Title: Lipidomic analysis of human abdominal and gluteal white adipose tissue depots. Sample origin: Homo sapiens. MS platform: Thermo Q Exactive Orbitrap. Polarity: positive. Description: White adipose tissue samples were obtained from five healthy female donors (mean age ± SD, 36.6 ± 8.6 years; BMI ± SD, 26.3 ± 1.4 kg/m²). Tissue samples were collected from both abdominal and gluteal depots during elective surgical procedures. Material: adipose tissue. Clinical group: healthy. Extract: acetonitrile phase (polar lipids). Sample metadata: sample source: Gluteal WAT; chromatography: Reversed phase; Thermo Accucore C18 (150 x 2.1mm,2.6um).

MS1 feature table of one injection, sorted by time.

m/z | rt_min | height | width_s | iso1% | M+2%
817.712 | 17.61 | 1.6e5 | 29 | - | -
717.602 | 17.61 | 1.3e5 | 24 | - | -
770.637 | 17.61 | 1.0e5 | 21 | - | -
821.665 | 17.65 | 2.0e5 | 24 | 53 | -
743.618 | 17.65 | 1.4e5 | 29 | - | -
769.633 | 17.74 | 2.0e5 | 32 | - | -
293.174 | 17.79 | 5.7e4 | 51 | - | -
879.753 | 17.83 | 1.3e5 | 16 | 66 | -
878.746 | 17.83 | 8.9e4 | 251 | - | -
761.222 | 17.83 | 6.8e4 | 43 | - | -
396.908 | 17.83 | 6.2e4 | 21 | - | -
616.051 | 17.83 | 6.0e4 | 16 | - | -
1129.448 | 17.88 | 3.4e5 | 13 | 96 | 66
365.106 | 17.88 | 3.4e5 | 902 | - | -
1129.421 | 17.88 | 3.2e5 | 11 | 96 | -
1129.188 | 17.88 | 2.8e5 | 11 | 100 | -
1143.334 | 17.88 | 2.2e5 | 11 | 85 | -
341.306 | 17.88 | 1.7e5 | 1765 | - | -
425.136 | 17.88 | 1.6e5 | 930 | - | -
1114.291 | 17.88 | 1.6e5 | 11 | 100 | -
842.726 | 17.88 | 1.4e5 | 27 | 60 | -
868.741 | 17.88 | 1.3e5 | 16 | - | -
439.151 | 17.88 | 1.3e5 | 912 | - | -
355.070 | 17.88 | 1.2e5 | 11 | - | -
507.139 | 17.88 | 9.1e4 | 856 | - | -
726.662 | 17.88 | 8.9e4 | 33 | - | -
283.227 | 17.88 | 7.4e4 | 195 | - | -
358.151 | 17.88 | 7.1e4 | 829 | - | -
483.342 | 17.88 | 6.7e4 | 16 | - | -
294.241 | 17.88 | 6.3e4 | 40 | - | -
687.203 | 17.88 | 6.0e4 | 68 | - | -
531.409 | 17.88 | 6.0e4 | 184 | - | -
325.238 | 17.88 | 6.0e4 | 30 | - | -
271.190 | 17.88 | 5.8e4 | 182 | - | -
457.275 | 17.88 | 5.8e4 | 67 | - | -
251.164 | 17.88 | 5.5e4 | 54 | - | -
758.571 | 17.88 | 5.4e4 | 41 | - | -
282.280 | 17.88 | 5.3e4 | 38 | - | -
532.883 | 17.88 | 5.3e4 | 67 | - | -
847.679 | 17.92 | 1.2e5 | 27 | 53 | -
